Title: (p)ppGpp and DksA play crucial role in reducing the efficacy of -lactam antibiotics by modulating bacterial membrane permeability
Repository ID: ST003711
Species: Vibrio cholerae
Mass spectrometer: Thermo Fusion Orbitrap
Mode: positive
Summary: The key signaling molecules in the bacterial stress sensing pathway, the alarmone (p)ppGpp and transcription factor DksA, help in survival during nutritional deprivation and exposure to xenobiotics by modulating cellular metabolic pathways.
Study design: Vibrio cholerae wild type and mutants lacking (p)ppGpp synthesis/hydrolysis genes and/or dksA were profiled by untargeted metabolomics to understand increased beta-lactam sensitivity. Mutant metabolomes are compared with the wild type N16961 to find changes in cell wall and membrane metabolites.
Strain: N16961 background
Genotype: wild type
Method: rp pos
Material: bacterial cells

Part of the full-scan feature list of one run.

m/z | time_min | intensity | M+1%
287.1626 | 9.67 | 2.4e4 | -
369.1673 | 9.67 | 2.0e4 | -
243.1955 | 9.67 | 1.5e4 | -
364.8537 | 9.67 | 1.2e4 | -
179.1067 | 9.67 | 1.1e4 | -
183.1012 | 9.67 | 9.4e3 | -
207.1376 | 9.70 | 3.6e4 | -
186.1853 | 9.70 | 3.5e4 | -
379.2820 | 9.70 | 2.5e4 | -
221.1173 | 9.70 | 2.3e4 | -
251.1618 | 9.70 | 2.1e4 | -
285.1449 | 9.70 | 2.1e4 | -
107.9669 | 9.70 | 1.5e4 | -
167.0131 | 9.70 | 1.3e4 | -
109.0761 | 9.70 | 1.2e4 | -
328.3211 | 9.73 | 3.9e4 | -
451.3394 | 9.73 | 2.3e4 | -
357.2039 | 9.73 | 1.2e4 | -
237.2213 | 9.73 | 1.1e4 | -
130.0863 | 9.73 | 1.0e4 | -
456.0860 | 9.73 | 9.9e3 | -
244.2271 | 9.76 | 4.3e4 | -
205.9877 | 9.76 | 4.0e4 | -
255.1355 | 9.76 | 3.6e4 | -
455.4170 | 9.76 | 3.3e4 | -
253.1802 | 9.76 | 2.8e4 | -
118.0686 | 9.76 | 1.3e4 | -
245.0785 | 9.76 | 1.2e4 | -
270.2792 | 9.79 | 4.3e4 | -
140.0319 | 9.79 | 2.1e4 | -
357.1673 | 9.79 | 1.3e4 | -
121.0077 | 9.79 | 1.2e4 | -
174.1278 | 9.79 | 1.2e4 | -
102.0551 | 9.79 | 1.2e4 | -
302.1720 | 9.79 | 1.0e4 | -
626.5553 | 9.82 | 4.7e4 | 23
305.2452 | 9.82 | 1.4e4 | -
448.1165 | 9.82 | 1.4e4 | -
133.1013 | 9.82 | 1.3e4 | -
313.1990 | 9.82 | 1.2e4 | -
